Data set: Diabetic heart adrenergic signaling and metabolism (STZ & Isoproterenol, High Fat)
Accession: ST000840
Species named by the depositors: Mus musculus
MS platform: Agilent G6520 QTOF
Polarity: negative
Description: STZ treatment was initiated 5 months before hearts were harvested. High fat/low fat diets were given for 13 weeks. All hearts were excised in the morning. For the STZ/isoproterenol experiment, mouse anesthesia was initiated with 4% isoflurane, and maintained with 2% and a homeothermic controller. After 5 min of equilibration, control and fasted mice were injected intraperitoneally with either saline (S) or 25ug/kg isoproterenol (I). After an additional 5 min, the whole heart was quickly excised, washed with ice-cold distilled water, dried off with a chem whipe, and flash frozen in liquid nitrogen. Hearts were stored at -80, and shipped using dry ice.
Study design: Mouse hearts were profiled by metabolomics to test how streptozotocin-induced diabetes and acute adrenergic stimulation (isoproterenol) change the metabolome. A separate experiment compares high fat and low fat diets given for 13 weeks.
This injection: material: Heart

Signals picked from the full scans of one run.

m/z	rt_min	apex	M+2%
380.907	26.55	1.1e3	-
702.369	26.55	1.1e3	-
705.370	26.55	1.1e3	-
696.353	26.55	1.1e3	-
742.392	26.55	1.1e3	-
837.431	26.55	1.1e3	-
499.282	26.55	1.0e3	-
839.414	26.55	9.9e2	65
548.296	26.55	9.8e2	-
733.367	26.55	9.3e2	-
808.407	26.55	9.1e2	-
583.329	26.55	8.9e2	-
863.431	26.55	8.8e2	-
748.367	26.55	8.7e2	-
838.411	26.55	8.7e2	-
887.436	26.55	8.3e2	-
744.395	26.55	8.0e2	-
517.283	26.57	1.5e3	-
691.367	26.57	1.4e3	-
662.358	26.57	1.4e3	-
685.361	26.57	1.4e3	-
763.360	26.57	1.4e3	-
491.279	26.57	1.3e3	-
721.360	26.57	1.2e3	-
769.376	26.57	1.2e3	-
718.379	26.57	1.2e3	-
849.423	26.57	1.2e3	-
631.335	26.57	1.1e3	-
653.354	26.57	1.1e3	-
743.377	26.57	1.1e3	-
795.393	26.57	1.1e3	-
600.320	26.57	1.1e3	-
730.378	26.57	1.1e3	-
835.438	26.57	1.0e3	-
770.385	26.57	1.0e3	-
253.022	26.57	9.8e2	-
751.367	26.57	9.7e2	-
794.402	26.57	9.4e2	-
417.267	26.57	9.2e2	-
867.432	26.57	8.5e2	-
812.412	26.57	8.2e2	-
798.426	26.57	8.2e2	-
814.396	26.57	7.6e2	-
861.425	26.57	7.6e2	-
549.295	26.57	7.4e2	-
1040.035	26.57	7.2e2	-
872.437	26.57	7.1e2	-
886.424	26.57	6.8e2	-
609.355	26.58	1.5e3	-
656.349	26.58	1.5e3	-
738.364	26.58	1.4e3	-
712.362	26.58	1.4e3	-
741.381	26.58	1.3e3	-
716.378	26.58	1.1e3	-
901.446	26.58	1.1e3	-
807.381	26.58	1.1e3	-
726.366	26.58	1.0e3	-
779.395	26.58	9.9e2	-
638.353	26.58	9.7e2	-
821.394	26.58	9.6e2	-
853.439	26.58	9.2e2	-
799.406	26.58	8.8e2	-
787.375	26.58	8.7e2	-
786.395	26.58	8.7e2	-
750.358	26.58	8.3e2	-
734.359	26.58	8.1e2	-
752.381	26.58	8.0e2	-
858.422	26.58	8.0e2	-
641.338	26.58	7.9e2	-
732.382	26.58	7.6e2	-
559.317	26.58	7.4e2	-
846.409	26.58	7.3e2	-
634.357	26.58	7.1e2	-
765.378	26.60	1.6e3	-
274.055	26.60	1.3e3	-
625.347	26.60	1.3e3	-
423.276	26.60	1.3e3	-
813.410	26.60	1.2e3	-
817.420	26.60	1.2e3	-
777.379	26.60	1.1e3	-
819.407	26.60	1.1e3	-
873.436	26.60	1.1e3	-
620.344	26.60	1.0e3	-
716.390	26.60	1.0e3	-
745.382	26.60	9.1e2	-
889.429	26.60	8.0e2	-
967.468	26.60	7.6e2	-
546.316	26.60	7.5e2	-
865.409	26.60	7.5e2	-
250.982	26.60	7.5e2	-
471.272	26.60	7.3e2	-
138.941	26.60	7.2e2	-
847.419	26.62	1.4e3	81
785.388	26.62	1.0e3	-
857.429	26.62	9.9e2	-
831.395	26.62	9.9e2	85
776.379	26.62	9.7e2	-
799.420	26.62	9.5e2	-
877.413	26.62	9.3e2	-
871.433	26.62	9.3e2	-
485.272	26.62	9.2e2	-
420.246	26.62	8.6e2	-
261.130	26.62	8.6e2	-
827.410	26.62	8.3e2	-
891.438	26.62	8.2e2	85
820.400	26.62	7.7e2	-
462.275	26.63	1.7e3	-
737.371	26.63	1.6e3	-
209.935	26.63	1.5e3	-
609.348	26.63	1.3e3	58
789.365	26.63	1.3e3	-
875.436	26.63	1.3e3	-
845.402	26.63	1.1e3	-
829.404	26.63	1.1e3	-
909.442	26.63	1.1e3	87
749.363	26.63	1.1e3	-
639.333	26.63	9.9e2	-
761.388	26.63	9.9e2	-
805.371	26.63	9.3e2	-
837.418	26.63	9.3e2	-
695.349	26.63	9.0e2	-
514.284	26.63	8.6e2	-
929.450	26.63	8.4e2	-
732.371	26.63	8.3e2	-
947.447	26.63	7.8e2	-
803.385	26.63	7.6e2	-
941.439	26.63	7.2e2	-
811.413	26.65	1.3e3	-
885.427	26.65	1.1e3	-
445.285	26.65	1.1e3	-
311.911	26.65	9.8e2	-
235.924	26.65	8.5e2	-
802.382	26.65	8.4e2	-
794.387	26.65	8.2e2	-
967.446	26.65	7.9e2	-
197.958	26.65	7.8e2	-
867.418	26.65	7.7e2	-
907.420	26.65	7.3e2	-
775.384	26.67	1.1e3	-
777.364	26.67	9.4e2	-
848.411	26.67	8.6e2	-
448.277	26.68	1.5e3	-
491.274	26.68	1.3e3	-
504.298	26.68	1.3e3	-
582.361	26.68	1.3e3	-
665.338	26.68	1.2e3	-
767.375	26.68	1.2e3	-
883.438	26.68	1.2e3	-
644.355	26.68	1.1e3	-
903.436	26.68	8.7e2	-
813.395	26.68	8.3e2	-
341.031	26.68	8.1e2	-
834.419	26.68	8.1e2	-
120.039	26.68	7.5e2	-
684.347	26.68	7.1e2	-
339.032	26.70	9.4e2	-
599.351	26.70	8.3e2	-
563.345	26.70	8.0e2	-
464.289	26.70	7.8e2	-
465.269	26.71	9.6e2	-
338.898	26.71	9.2e2	-
593.344	26.71	9.1e2	-
436.281	26.71	8.3e2	-
414.256	26.71	7.5e2	-
490.296	26.73	1.3e3	-
517.289	26.73	1.1e3	-
349.079	26.73	1.1e3	-
304.174	26.73	8.9e2	-
136.895	26.73	8.8e2	-
485.282	26.73	8.6e2	-
716.400	26.73	8.3e2	-
479.268	26.73	7.7e2	-
784.153	26.73	7.1e2	-
623.350	26.73	7.0e2	-
242.179	26.75	1.7e3	-
391.242	26.75	9.5e2	-
672.340	26.75	8.1e2	-
365.229	26.75	7.3e2	-
369.120	26.76	1.3e3	-
450.304	26.76	1.1e3	-
618.354	26.76	1.1e3	-
347.214	26.76	1.0e3	-
349.026	26.76	9.2e2	-
763.347	26.76	8.9e2	-
195.021	26.76	7.7e2	-
627.345	26.76	7.0e2	-
393.035	26.78	1.6e3	-
408.283	26.78	1.5e3	-
477.287	26.78	1.3e3	-
565.327	26.78	1.2e3	-
330.926	26.78	1.1e3	-
93.123	26.78	1.1e3	-
117.039	26.78	8.0e2	-
507.289	26.78	7.3e2	-
680.370	26.78	7.0e2	-
509.134	26.80	1.8e3	-
447.024	26.80	1.4e3	-
444.244	26.80	1.3e3	-
445.279	26.80	1.2e3	-
383.071	26.80	1.1e3	-
453.001	26.80	9.9e2	-
757.401	26.80	8.3e2	-
431.002	26.80	7.9e2	-
230.918	26.80	7.8e2	-
449.020	26.80	7.1e2	-
883.427	26.80	7.0e2	-
429.011	26.81	1.5e3	-
328.036	26.81	1.4e3	-
406.248	26.81	1.0e3	-
415.279	26.81	8.2e2	-
329.032	26.81	7.9e2	-
276.934	26.81	7.2e2	-
249.037	26.83	1.4e3	-
347.091	26.83	1.1e3	-
361.191	26.83	1.0e3	-
315.058	26.83	9.4e2	-
583.347	26.83	7.7e2	-
695.358	26.83	7.7e2	-
192.071	26.85	1.1e3	-
278.156	26.85	1.1e3	-
338.901	26.85	1.0e3	-
273.887	26.85	8.5e2	-
474.287	26.85	8.4e2	-
235.924	26.85	8.1e2	-
664.348	26.85	7.9e2	-
463.282	26.86	1.7e3	-
515.288	26.86	1.4e3	-
209.937	26.86	1.2e3	-
474.277	26.86	8.5e2	-
233.049	26.88	1.4e3	-
675.364	26.88	1.1e3	-
364.238	26.88	1.0e3	-
239.061	26.88	8.2e2	-
365.890	26.88	7.5e2	-
677.362	26.88	6.9e2	-
309.105	26.90	1.7e3	-
657.354	26.90	7.2e2	-
547.316	26.90	6.8e2	-
260.922	26.91	1.3e3	-
711.347	26.91	8.2e2	-
938.005	26.93	1.6e3	-
297.825	26.93	1.0e3	-
530.321	26.93	8.9e2	-
583.334	26.93	7.4e2	-
274.053	26.95	1.1e3	-
446.262	26.95	8.1e2	-
195.033	26.95	7.7e2	-
361.187	26.96	9.3e2	-
417.268	26.96	8.1e2	-
304.170	26.96	8.0e2	-
318.886	26.96	7.1e2	-
174.061	26.98	1.6e3	-
609.351	26.98	1.0e3	-
111.004	26.98	8.4e2	-
1005.016	26.98	7.0e2	-
394.979	27.00	1.4e3	-
450.311	27.00	9.9e2	-
531.302	27.00	8.4e2	-
315.257	27.00	8.1e2	-
321.200	27.00	7.0e2	-
359.119	27.01	1.3e3	-
321.078	27.01	9.4e2	-
671.347	27.01	8.7e2	-
270.902	27.01	7.7e2	-
331.268	27.01	7.5e2	-
513.294	27.01	7.5e2	-
261.128	27.03	9.2e2	-
423.046	27.03	7.5e2	-
185.156	27.05	9.7e2	-
237.135	27.05	7.9e2	-
364.236	27.05	7.3e2	-
477.279	27.06	9.9e2	-
350.859	27.08	9.0e2	-
311.113	27.08	7.4e2	-
294.891	27.10	8.1e2	-
176.902	27.11	1.7e3	-
249.035	27.13	1.1e3	-
517.282	27.13	8.9e2	-
448.273	27.15	9.6e2	-
361.192	27.16	9.6e2	-
209.069	27.16	8.3e2	-
365.223	27.16	7.9e2	-
470.258	27.16	7.6e2	-
120.041	27.16	7.4e2	-
347.091	27.16	7.0e2	-
383.072	27.18	1.2e3	-
385.069	27.18	9.7e2	-
491.278	27.18	9.3e2	-
523.109	27.18	9.2e2	-
463.127	27.18	8.6e2	-
544.970	27.20	1.8e3	-
345.094	27.20	9.2e2	-
302.932	27.20	6.9e2	-
582.369	27.21	7.6e2	-
338.898	27.21	7.3e2	-
116.931	27.23	1.6e3	-
503.278	27.23	1.5e3	-
213.188	27.23	1.1e3	-
171.139	27.23	1.0e3	-
422.236	27.23	8.5e2	-
490.296	27.23	7.2e2	-
671.336	27.23	7.0e2	-
476.318	27.25	9.1e2	-
283.061	27.25	8.4e2	-
223.032	27.25	6.8e2	-
259.923	27.26	1.4e3	-
1159.992	27.26	9.9e2	-
527.282	27.26	7.9e2	-
530.970	27.28	9.7e2	-
274.056	27.28	8.1e2	-
519.289	27.28	7.2e2	-
513.293	27.28	6.9e2	-
287.912	27.30	1.7e3	-
473.285	27.30	1.5e3	-
517.140	27.30	1.3e3	-
176.903	27.30	1.3e3	-
505.266	27.30	7.4e2	-
594.965	27.30	7.2e2	-
299.822	27.31	7.3e2	-
579.082	27.33	1.3e3	-
479.180	27.33	1.3e3	-
311.118	27.33	1.1e3	-
278.155	27.33	8.1e2	-
219.846	27.33	6.9e2	-
408.279	27.34	1.2e3	-
260.920	27.34	9.7e2	-
991.952	27.34	7.8e2	-
274.052	27.34	7.8e2	-
463.120	27.36	1.4e3	-
593.131	27.36	9.3e2	-
581.077	27.36	8.0e2	-
367.245	27.36	8.0e2	-
289.910	27.36	7.9e2	-
297.155	27.38	1.4e3	-
691.975	27.38	8.1e2	-
569.099	27.39	1.4e3	-
470.260	27.39	7.3e2	-
316.886	27.39	7.0e2	-
309.176	27.41	1.7e3	-
539.145	27.41	8.8e2	-
715.191	27.41	8.5e2	-
587.110	27.41	7.8e2	-
304.172	27.41	6.8e2	-
279.165	27.44	1.1e3	-
353.202	27.44	1.1e3	-
335.187	27.44	8.9e2	-
445.295	27.46	9.1e2	-
161.845	27.46	9.1e2	-
529.295	27.46	7.7e2	-
335.908	27.48	9.1e2	-
193.059	27.48	7.1e2	-
314.909	27.49	1.0e3	-
366.891	27.49	7.5e2	-
643.367	27.49	7.0e2	-
259.924	27.51	1.6e3	-
423.244	27.51	1.1e3	-
459.308	27.51	8.3e2	-
323.187	27.51	8.2e2	-
297.823	27.51	8.1e2	-
380.906	27.51	7.2e2	-
293.894	27.53	8.1e2	-
281.251	27.53	7.3e2	-
245.196	27.53	7.0e2	-
177.043	27.54	1.1e3	-
503.285	27.56	1.1e3	-
673.369	27.56	1.0e3	-
635.361	27.56	8.4e2	-
459.300	27.56	8.0e2	-
636.356	27.56	7.4e2	-
418.241	27.56	7.2e2	-
159.847	27.56	6.9e2	-
313.911	27.58	9.0e2	-
338.895	27.58	8.7e2	-
318.887	27.58	8.7e2	-
713.189	27.59	1.4e3	-
290.907	27.59	7.1e2	-
367.240	27.61	1.5e3	-
349.204	27.61	1.4e3	-
249.039	27.61	1.2e3	-
389.311	27.61	1.1e3	-
475.302	27.61	9.9e2	-
637.332	27.61	7.4e2	-
253.021	27.61	6.8e2	-
287.915	27.63	1.6e3	-
209.936	27.63	1.0e3	-
958.236	27.63	9.2e2	-
513.290	27.63	7.1e2	-
480.976	27.64	9.9e2	-
390.255	27.64	9.7e2	-
538.959	27.64	8.4e2	-
481.185	27.64	8.0e2	-
515.278	27.66	1.0e3	-
285.094	27.66	9.9e2	-
337.207	27.68	1.6e3	-
339.037	27.68	8.0e2	-
202.057	27.68	7.2e2	-
380.909	27.68	7.2e2	-
233.046	27.69	1.7e3	-
715.185	27.69	1.1e3	-
274.054	27.69	8.7e2	-
